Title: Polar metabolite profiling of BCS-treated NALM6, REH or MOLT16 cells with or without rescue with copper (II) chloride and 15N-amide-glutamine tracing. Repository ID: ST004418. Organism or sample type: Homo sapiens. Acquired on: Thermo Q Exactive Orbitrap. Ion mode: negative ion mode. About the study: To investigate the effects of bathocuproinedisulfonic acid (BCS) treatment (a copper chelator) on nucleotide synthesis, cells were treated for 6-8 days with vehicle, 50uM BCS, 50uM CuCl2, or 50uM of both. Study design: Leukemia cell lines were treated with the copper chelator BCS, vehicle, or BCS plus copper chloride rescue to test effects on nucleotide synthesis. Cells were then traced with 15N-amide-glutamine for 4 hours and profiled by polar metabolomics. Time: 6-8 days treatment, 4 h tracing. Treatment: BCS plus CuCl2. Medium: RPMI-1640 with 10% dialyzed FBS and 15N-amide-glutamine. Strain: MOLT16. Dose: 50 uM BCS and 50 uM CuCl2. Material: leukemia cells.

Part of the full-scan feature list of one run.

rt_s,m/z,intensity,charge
478,400.074,2.3e5,-
478,423.071,1.9e5,1
478,522.094,1.8e5,-
478,403.061,2.4e6,1
478,87.009,1.7e6,-
478,131.020,1.4e6,-
478,305.052,8.1e5,-
478,159.031,6.7e5,-
478,303.037,5.3e5,-
478,325.998,3.1e5,-
478,185.988,3.1e5,-
478,190.028,2.6e5,-
478,330.047,2.5e5,-
478,130.011,2.5e5,-
478,372.972,2.2e5,-
478,402.049,2.1e5,-
478,420.059,2.0e5,-
478,350.074,2.0e5,-
478,379.081,1.6e5,-
478,189.968,1.4e5,-
479,229.987,2.2e6,-
479,586.993,2.1e6,1
479,276.988,1.5e6,-
479,350.976,9.1e5,-
479,275.980,5.7e5,-
479,273.977,5.0e5,-
479,303.975,4.6e5,-
479,625.950,4.3e5,-
479,427.054,4.0e5,-
479,416.948,4.0e5,-
479,584.977,3.2e5,-
479,164.058,2.9e5,-
479,395.170,2.9e5,-
479,394.756,2.6e5,-
479,261.981,2.3e5,-
479,217.017,2.3e5,-
479,427.941,2.2e5,-
479,131.036,2.1e5,-
479,395.008,1.9e5,-
479,309.985,1.8e5,-
479,224.003,1.8e5,-
479,201.089,1.7e5,-
479,308.991,1.6e5,-
479,183.014,1.5e5,-
480,419.036,2.2e5,-
481,190.046,2.7e5,-
481,243.063,2.2e5,-
481,190.045,2.2e5,-
481,328.069,1.9e5,-
481,319.068,1.7e5,-
482,336.075,6.6e5,1
482,334.059,4.2e5,-
482,389.066,2.2e5,-
482,191.040,2.4e6,-
482,277.038,1.9e6,-
482,433.080,1.3e6,1
482,477.070,1.1e6,1
482,361.058,8.7e5,-
482,375.038,8.3e5,-
482,377.053,7.1e5,-
482,276.041,5.1e5,1
482,232.047,4.6e5,-
482,132.020,3.7e5,-
482,399.090,3.0e5,-
482,248.091,2.6e5,-
482,351.038,2.3e5,-
482,96.978,2.2e5,-
482,374.042,2.2e5,-
482,335.078,2.0e5,-
482,214.037,1.5e5,-
484,362.042,2.4e6,-
484,327.048,1.5e6,1
484,380.065,1.1e6,-
484,86.025,8.8e5,-
484,346.079,8.4e5,-
484,222.063,3.8e5,-
484,432.084,3.5e5,-
484,95.980,3.3e5,-
484,165.021,3.0e5,-
484,318.064,2.8e5,-
484,345.028,2.8e5,-
484,333.028,2.7e5,-
484,190.028,2.3e5,-
484,290.070,2.0e5,-
484,465.071,1.8e5,-
484,190.030,1.8e5,-
484,270.008,1.8e5,-
484,82.030,1.7e5,-
484,379.033,1.7e5,-
485,320.063,1.4e6,1
485,153.068,7.0e5,-
485,255.063,4.9e5,-
485,204.052,3.6e5,-
485,403.556,2.9e5,-
485,156.014,2.8e5,-
485,91.022,2.4e5,-
485,393.050,2.1e5,-
485,152.061,2.1e5,-
485,199.172,1.9e5,-
485,131.013,1.8e5,-
485,266.003,1.4e5,-
486,379.068,3.4e5,-
486,495.081,2.2e5,-
486,365.043,2.0e5,-
486,278.041,1.9e5,-
487,80.965,5.2e5,-
487,110.026,4.6e5,-
487,808.121,2.9e5,-
487,476.073,2.7e5,-
487,397.008,2.6e5,-
487,455.041,2.1e5,-
487,347.082,1.9e5,-
487,334.876,1.4e5,-
488,355.053,1.9e6,1
488,71.014,6.6e5,-
488,229.959,6.3e5,-
488,266.999,3.6e5,-
488,163.082,3.0e5,-
488,164.040,2.0e5,-
488,466.102,1.8e5,-
488,335.209,1.6e5,-
488,414.077,1.5e5,-
489,401.065,2.9e5,-
489,415.100,1.8e5,-
490,291.054,1.6e6,1
490,393.080,6.0e5,1
490,290.058,4.3e5,-
490,121.042,3.5e5,-
490,219.176,3.2e5,-
490,247.064,3.1e5,-
490,366.073,2.8e5,-
490,370.064,2.4e5,-
490,81.046,2.3e5,-
490,315.034,1.9e5,-
490,175.014,1.5e5,-
490,515.097,1.4e5,-
491,312.001,1.7e5,-
491,231.032,1.7e5,-
491,353.090,1.8e6,1
491,367.069,9.7e5,1
491,372.073,8.5e5,-
491,402.992,6.7e5,1
491,246.062,6.4e5,-
491,76.970,5.6e5,-
491,366.088,3.8e5,1
491,387.067,2.9e5,-
491,127.022,2.0e5,-
491,314.052,1.8e5,-
491,275.022,1.7e5,-
491,328.014,1.5e5,-
491,83.763,1.5e5,-
492,352.094,5.1e5,-
492,195.052,1.9e6,1
492,369.014,1.6e6,1
492,109.042,7.8e5,-
492,153.032,5.8e5,-
492,174.014,5.2e5,-
492,411.090,2.3e5,-
492,403.112,2.1e5,-
492,187.043,1.7e5,-
494,258.024,3.4e5,-
494,446.991,6.3e5,-
494,375.086,5.4e5,1
494,157.063,5.3e5,-
494,392.096,5.0e5,1
494,293.069,4.2e5,-
494,364.057,1.9e5,-
494,374.089,1.5e5,-
494,392.025,1.5e5,-
495,345.075,8.4e5,-
495,262.018,3.5e5,-
495,133.016,2.3e6,-
495,349.040,1.5e6,1
495,71.014,1.3e6,-
495,353.009,6.8e5,-
495,176.058,4.4e5,-
495,349.015,4.1e5,1
495,371.029,4.0e5,-
495,340.078,3.3e5,-
495,249.043,3.1e5,-
495,355.106,2.7e5,-
495,101.005,2.5e5,-
495,247.027,2.5e5,-
495,344.079,2.3e5,-
495,227.203,2.1e5,-
495,156.032,1.7e5,-
495,355.070,1.6e5,-
497,338.078,6.1e5,-
497,329.073,1.4e6,-
497,245.044,1.2e6,-
497,219.052,4.2e5,-
497,185.970,3.8e5,-
497,322.994,3.7e5,-
497,305.025,2.7e5,-
497,319.995,1.9e5,-
497,512.042,1.9e5,-
497,484.096,1.7e5,-
497,353.019,1.7e5,-
497,356.111,1.6e5,-
497,351.003,1.6e5,-
